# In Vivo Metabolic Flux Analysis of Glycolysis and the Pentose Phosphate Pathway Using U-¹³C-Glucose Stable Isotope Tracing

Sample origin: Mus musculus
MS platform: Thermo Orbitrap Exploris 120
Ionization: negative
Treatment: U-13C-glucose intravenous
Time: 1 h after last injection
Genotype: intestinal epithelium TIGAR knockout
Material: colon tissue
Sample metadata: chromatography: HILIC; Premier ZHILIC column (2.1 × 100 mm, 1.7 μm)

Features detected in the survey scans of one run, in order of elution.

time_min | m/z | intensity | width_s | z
0.48 | 225.008 | 2.3e5 | 2 | -
0.48 | 138.587 | 2.3e5 | 1 | -
0.48 | 227.165 | 2.1e5 | 3 | -
0.48 | 531.273 | 1.7e6 | 5 | 1
0.48 | 563.347 | 1.3e6 | 5 | 1
0.48 | 609.397 | 1.2e6 | 5 | -
0.48 | 478.258 | 7.5e5 | 5 | 1
0.48 | 881.518 | 5.9e5 | 3 | -
0.48 | 457.332 | 5.5e5 | 3 | -
0.48 | 535.304 | 3.5e5 | 4 | -
0.48 | 800.581 | 3.5e5 | 4 | -
0.48 | 518.362 | 3.2e5 | 3 | -
0.48 | 435.252 | 3.0e5 | 3 | -
0.48 | 98.395 | 2.1e5 | 5 | -
0.49 | 300.102 | 1.0e6 | 2 | -
0.49 | 789.548 | 9.5e5 | 5 | -
0.49 | 497.288 | 8.2e5 | 5 | -
0.49 | 557.290 | 7.7e5 | 5 | -
0.49 | 833.518 | 7.6e5 | 5 | -
0.49 | 395.124 | 7.0e5 | 2 | -
0.49 | 368.105 | 5.3e5 | 2 | -
0.49 | 567.386 | 4.7e5 | 5 | -
0.49 | 594.378 | 4.1e5 | 5 | -
0.49 | 761.517 | 2.5e5 | 4 | -
0.49 | 201.150 | 2.2e5 | 3 | -
0.49 | 414.213 | 7.2e5 | 3 | -
0.49 | 530.302 | 6.1e5 | 4 | -
0.49 | 605.366 | 5.1e5 | 5 | -
0.49 | 492.346 | 4.2e5 | 5 | -
0.49 | 138.587 | 2.9e5 | 1 | -
0.49 | 910.553 | 2.2e5 | 2 | -
0.49 | 99.009 | 2.1e5 | 3 | -
0.50 | 255.052 | 3.3e5 | 1 | -
0.50 | 237.150 | 3.2e5 | 3 | -
0.50 | 501.322 | 2.8e5 | 5 | -
0.50 | 567.350 | 2.8e5 | 5 | -
0.50 | 169.123 | 2.5e5 | 2 | -
0.50 | 489.293 | 2.4e5 | 4 | -
0.50 | 220.101 | 1.4e6 | 2 | -
0.50 | 215.165 | 1.2e6 | 2 | -
0.50 | 269.139 | 8.9e5 | 3 | 1
0.50 | 534.357 | 8.8e5 | 4 | -
0.50 | 532.341 | 7.4e5 | 5 | 1
0.50 | 291.138 | 3.4e5 | 1 | -
0.50 | 72.993 | 3.0e5 | 2 | -
0.50 | 153.019 | 2.5e5 | 1 | -
0.50 | 476.315 | 2.2e5 | 2 | -
0.51 | 528.310 | 7.6e5 | 5 | -
0.51 | 473.327 | 5.4e5 | 4 | -
0.51 | 807.503 | 4.8e5 | 5 | -
0.51 | 566.346 | 7.1e5 | 5 | -
0.51 | 556.327 | 5.2e5 | 16 | -
0.51 | 247.112 | 3.3e5 | 1 | -
0.51 | 558.323 | 3.1e5 | 16 | -
0.51 | 138.587 | 3.0e5 | 2 | -
0.51 | 583.336 | 2.7e5 | 4 | -
0.52 | 213.150 | 1.7e6 | 2 | 1
0.52 | 566.383 | 1.4e6 | 5 | -
0.52 | 450.299 | 7.9e5 | 4 | 1
0.52 | 505.257 | 3.3e5 | 2 | 1
0.52 | 486.299 | 2.9e5 | 2 | -
0.52 | 488.290 | 2.8e5 | 2 | -
0.52 | 297.134 | 2.7e5 | 2 | -
0.52 | 88.040 | 2.5e5 | 7 | -
0.52 | 257.139 | 2.4e5 | 3 | -
0.52 | 273.134 | 2.4e5 | 2 | -
0.52 | 253.047 | 6.8e5 | 1 | -
0.52 | 535.315 | 6.8e5 | 2 | -
0.52 | 1049.678 | 5.0e5 | 4 | -
0.52 | 716.353 | 4.1e5 | 2 | -
0.52 | 523.315 | 2.9e5 | 2 | -
0.52 | 536.209 | 8.2e5 | 4 | 1
0.52 | 734.364 | 8.0e5 | 2 | 1
0.52 | 690.337 | 7.6e5 | 2 | 1
0.52 | 732.348 | 7.0e5 | 2 | -
0.52 | 277.123 | 5.7e5 | 1 | -
0.52 | 733.351 | 5.4e5 | 1 | -
0.52 | 448.283 | 4.0e5 | 3 | -
0.52 | 369.214 | 3.9e5 | 2 | -
0.52 | 495.272 | 3.6e5 | 2 | -
0.52 | 583.198 | 2.7e5 | 3 | -
0.52 | 943.615 | 2.6e5 | 2 | -
0.52 | 193.025 | 2.2e5 | 2 | -
0.52 | 985.662 | 2.2e5 | 3 | -
0.52 | 1035.663 | 2.1e5 | 2 | -
0.53 | 973.626 | 2.0e6 | 2 | 1
0.53 | 524.279 | 1.8e6 | 4 | 1
0.53 | 481.257 | 1.5e6 | 3 | 1
0.53 | 486.283 | 1.3e6 | 5 | 1
0.53 | 975.641 | 1.3e6 | 3 | 1
0.53 | 466.330 | 1.2e6 | 2 | 1
0.53 | 502.294 | 1.1e6 | 3 | 1
0.53 | 931.616 | 1.1e6 | 2 | 1
0.53 | 580.235 | 7.3e5 | 5 | 1
0.53 | 957.631 | 6.8e5 | 3 | 1
0.53 | 469.257 | 6.2e5 | 2 | -
0.53 | 959.645 | 6.1e5 | 2 | 1
0.53 | 562.224 | 5.9e5 | 4 | 1
0.53 | 233.096 | 4.9e5 | 1 | -
0.53 | 1003.671 | 4.8e5 | 3 | -
0.53 | 915.584 | 4.5e5 | 1 | -
0.53 | 405.143 | 4.5e5 | 2 | -
0.53 | 270.208 | 4.0e5 | 1 | -
0.53 | 706.332 | 3.9e5 | 1 | -
0.53 | 1021.647 | 3.8e5 | 2 | -
0.53 | 889.569 | 3.1e5 | 2 | -
0.53 | 530.325 | 3.0e5 | 5 | -
0.53 | 961.624 | 2.8e5 | 3 | -
0.53 | 957.596 | 2.8e5 | 2 | -
0.53 | 455.242 | 2.6e5 | 1 | -
0.53 | 498.262 | 2.5e5 | 3 | -
0.53 | 405.191 | 2.4e5 | 2 | -
0.53 | 538.335 | 1.9e6 | 5 | 1
0.53 | 360.196 | 1.2e6 | 1 | -
0.53 | 422.268 | 1.1e6 | 2 | 1
0.53 | 143.108 | 1.0e6 | 1 | -
0.53 | 187.134 | 1.0e6 | 2 | -
0.53 | 274.112 | 1.0e6 | 2 | -
0.53 | 429.297 | 9.2e5 | 2 | -
0.53 | 301.123 | 8.5e5 | 1 | -
0.53 | 129.019 | 8.3e5 | 1 | -
0.53 | 598.372 | 7.3e5 | 2 | 1
0.53 | 492.310 | 6.9e5 | 3 | 1
0.53 | 472.315 | 6.5e5 | 2 | -
0.53 | 494.325 | 5.8e5 | 5 | -
0.53 | 1001.657 | 5.7e5 | 2 | 1
0.53 | 329.233 | 5.5e5 | 2 | -
0.53 | 917.599 | 5.4e5 | 2 | -
0.53 | 199.134 | 4.6e5 | 2 | -
0.53 | 959.611 | 4.3e5 | 2 | -
0.53 | 971.610 | 4.1e5 | 2 | -
0.53 | 260.096 | 4.1e5 | 1 | -
0.53 | 513.203 | 3.9e5 | 1 | -
0.53 | 931.580 | 3.9e5 | 2 | -
0.53 | 561.331 | 3.1e5 | 6 | -
0.53 | 185.118 | 3.0e5 | 2 | -
0.53 | 285.207 | 3.0e5 | 4 | -
0.53 | 941.600 | 2.6e5 | 2 | -
0.53 | 85.029 | 2.4e5 | 6 | -
0.54 | 221.082 | 1.7e6 | 1 | -
0.54 | 296.082 | 1.6e6 | 1 | -
0.54 | 333.207 | 1.4e6 | 4 | 1
0.54 | 471.312 | 1.2e6 | 2 | -
0.54 | 947.610 | 1.1e6 | 2 | 1
0.54 | 315.197 | 1.0e6 | 2 | -
0.54 | 570.341 | 1.0e6 | 2 | -
0.54 | 353.233 | 9.2e5 | 2 | -
0.54 | 203.082 | 9.0e5 | 2 | -
0.54 | 434.268 | 7.3e5 | 2 | -
0.54 | 408.252 | 7.0e5 | 2 | -
0.54 | 165.092 | 6.9e5 | 1 | -
0.54 | 415.281 | 5.6e5 | 2 | -
0.54 | 79.957 | 5.3e5 | 2 | -
0.54 | 99.009 | 5.1e5 | 1 | -
0.54 | 233.118 | 4.6e5 | 2 | -
0.54 | 202.054 | 4.6e5 | 1 | -
0.54 | 945.594 | 4.5e5 | 2 | 1
0.54 | 329.176 | 3.9e5 | 1 | -
0.54 | 933.594 | 3.7e5 | 2 | -
0.54 | 999.641 | 3.6e5 | 2 | -
0.54 | 509.299 | 3.6e5 | 3 | -
0.54 | 884.602 | 3.1e5 | 1 | -
0.54 | 241.145 | 3.0e5 | 4 | -
0.54 | 788.508 | 2.7e5 | 3 | -
0.54 | 550.188 | 2.6e5 | 2 | -
0.54 | 281.139 | 2.5e5 | 8 | -
0.54 | 607.020 | 2.4e5 | 7 | -
0.54 | 467.174 | 2.3e5 | 2 | -
0.54 | 257.176 | 2.3e5 | 1 | -
0.54 | 424.284 | 2.3e5 | 2 | -
0.54 | 886.618 | 1.9e6 | 2 | 1
0.54 | 134.047 | 1.9e6 | 2 | -
0.54 | 783.578 | 8.0e5 | 1 | 1
0.54 | 329.191 | 7.5e5 | 1 | -
0.54 | 551.255 | 6.7e5 | 2 | -
0.54 | 498.290 | 6.3e5 | 2 | 1
0.54 | 576.331 | 6.2e5 | 3 | -
0.54 | 177.092 | 4.9e5 | 1 | -
0.54 | 369.228 | 4.1e5 | 2 | -
0.54 | 499.268 | 4.1e5 | 2 | -
0.54 | 192.070 | 3.6e5 | 1 | -
0.54 | 688.374 | 3.6e5 | 1 | -
0.54 | 173.991 | 2.8e5 | 2 | -
0.54 | 487.306 | 2.8e5 | 2 | -
0.54 | 393.241 | 2.5e5 | 2 | -
0.54 | 829.580 | 2.5e5 | 1 | -
0.54 | 512.269 | 2.5e5 | 2 | -
0.54 | 912.633 | 2.3e5 | 2 | -
0.54 | 668.324 | 2.1e5 | 2 | -
0.55 | 383.244 | 7.5e5 | 3 | 1
0.55 | 550.315 | 6.6e5 | 2 | 1
0.55 | 496.304 | 6.5e5 | 3 | -
0.55 | 424.247 | 5.7e5 | 2 | -
0.55 | 914.650 | 5.0e5 | 1 | 1
0.55 | 427.262 | 4.9e5 | 2 | -
0.55 | 489.322 | 4.6e5 | 1 | -
0.55 | 872.601 | 3.7e5 | 1 | -
0.55 | 844.571 | 3.2e5 | 2 | -
0.55 | 538.315 | 2.9e5 | 5 | -
0.55 | 395.257 | 2.8e5 | 5 | -
